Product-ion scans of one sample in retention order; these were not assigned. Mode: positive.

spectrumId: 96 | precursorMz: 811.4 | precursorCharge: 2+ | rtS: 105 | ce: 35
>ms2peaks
(666.4,17)
(680.2,50)
(681.0,20)
(723.1,14)
(736.8,100)
(737.5,38)
(788.3,17)
(789.0,11)
(793.4,5)
(794.1,8)
(802.1,5)
(995.5,5)
(1065.5,6)
(1066.5,8)
(1164.6,11)
(1165.6,17)
(1166.6,6)
(1222.6,9)
END

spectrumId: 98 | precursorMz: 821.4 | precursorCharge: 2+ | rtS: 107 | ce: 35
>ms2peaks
(478.4,26)
(668.5,82)
(677.0,38)
(682.4,100)
(691.0,32)
(701.8,29)
(738.8,41)
(739.5,42)
(804.2,75)
(812.4,62)
(813.1,73)
(1070.3,26)
(1133.6,56)
(1169.5,58)
(1226.5,55)
(1227.6,23)
(1246.6,51)
(1247.6,22)
END

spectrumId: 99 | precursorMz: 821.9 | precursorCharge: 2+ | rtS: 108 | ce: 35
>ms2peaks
(478.3,18)
(668.4,40)
(682.5,68)
(725.1,24)
(739.0,37)
(799.1,27)
(804.2,35)
(804.9,28)
(812.7,100)
(813.5,32)
(1133.6,23)
(1134.7,18)
(1169.4,28)
(1170.6,18)
(1226.5,37)
(1227.5,22)
(1246.6,28)
(1247.6,17)
END

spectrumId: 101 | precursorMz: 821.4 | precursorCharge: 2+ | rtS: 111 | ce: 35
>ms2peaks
(668.3,37)
(669.0,22)
(676.8,26)
(682.5,100)
(702.1,22)
(725.0,26)
(733.5,23)
(738.9,32)
(739.5,23)
(804.3,69)
(812.4,47)
(813.1,69)
(962.4,22)
(1133.5,39)
(1169.4,33)
(1170.5,25)
(1226.5,50)
(1246.6,35)
END

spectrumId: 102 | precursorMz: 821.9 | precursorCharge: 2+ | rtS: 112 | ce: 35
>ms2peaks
(478.4,23)
(668.3,35)
(669.0,23)
(682.2,52)
(683.0,22)
(725.1,25)
(733.4,17)
(739.1,43)
(799.1,22)
(804.5,56)
(812.7,100)
(813.6,29)
(1133.5,33)
(1134.6,20)
(1169.5,30)
(1226.5,37)
(1227.6,20)
(1246.6,36)
END

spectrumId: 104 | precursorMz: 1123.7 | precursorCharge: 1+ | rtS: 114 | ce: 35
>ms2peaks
(994.6,8)
(1065.6,100)
(1066.7,4)
(1105.7,24)
END

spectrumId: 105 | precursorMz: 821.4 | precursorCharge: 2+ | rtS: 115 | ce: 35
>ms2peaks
(396.3,28)
(648.3,20)
(668.5,57)
(677.1,27)
(682.3,67)
(683.0,18)
(725.0,20)
(739.1,36)
(804.2,54)
(812.8,100)
(1070.4,19)
(1133.6,33)
(1134.6,18)
(1169.5,42)
(1226.5,42)
(1227.5,20)
(1246.6,41)
(1247.7,27)
END

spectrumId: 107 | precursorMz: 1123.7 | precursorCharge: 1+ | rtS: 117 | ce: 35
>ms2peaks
(994.6,6)
(1037.6,4)
(1065.6,100)
(1105.6,24)
END

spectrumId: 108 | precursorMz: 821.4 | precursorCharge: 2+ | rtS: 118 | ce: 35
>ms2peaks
(478.3,25)
(668.5,62)
(677.1,35)
(682.3,63)
(682.9,32)
(725.1,21)
(734.1,21)
(739.0,35)
(798.8,20)
(804.1,70)
(812.8,100)
(1070.5,20)
(1133.6,50)
(1169.5,48)
(1170.6,26)
(1226.5,40)
(1246.5,35)
(1247.5,23)
END

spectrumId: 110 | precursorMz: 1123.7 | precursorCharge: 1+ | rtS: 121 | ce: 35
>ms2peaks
(994.6,7)
(1065.6,100)
(1105.6,25)
END

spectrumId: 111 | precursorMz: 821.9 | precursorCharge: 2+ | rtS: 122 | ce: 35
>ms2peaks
(668.5,52)
(677.0,27)
(682.3,65)
(683.1,39)
(691.0,27)
(725.2,21)
(733.6,32)
(738.8,27)
(804.3,42)
(805.2,23)
(812.8,100)
(813.6,24)
(1133.5,30)
(1134.5,22)
(1169.5,26)
(1226.5,39)
(1227.6,25)
(1246.6,31)
END

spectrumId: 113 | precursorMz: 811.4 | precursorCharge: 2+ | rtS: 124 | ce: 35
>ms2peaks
(666.3,13)
(667.0,7)
(680.3,60)
(681.0,13)
(723.0,16)
(728.1,7)
(736.8,100)
(737.5,37)
(788.5,22)
(793.6,13)
(801.9,4)
(995.6,4)
(1065.5,5)
(1066.5,9)
(1164.5,10)
(1165.6,18)
(1166.6,7)
(1222.6,8)
END

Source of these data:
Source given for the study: Hevea brasiliensis
MS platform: LTQ-FT (Thermo Fisher Scientific)
Run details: isolate: KDRI2022_MSR1_SSP002; tissue: leaf; organism: Hevea brasiliensis
Data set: Hevea brasiliensis leaf metabolite analysis
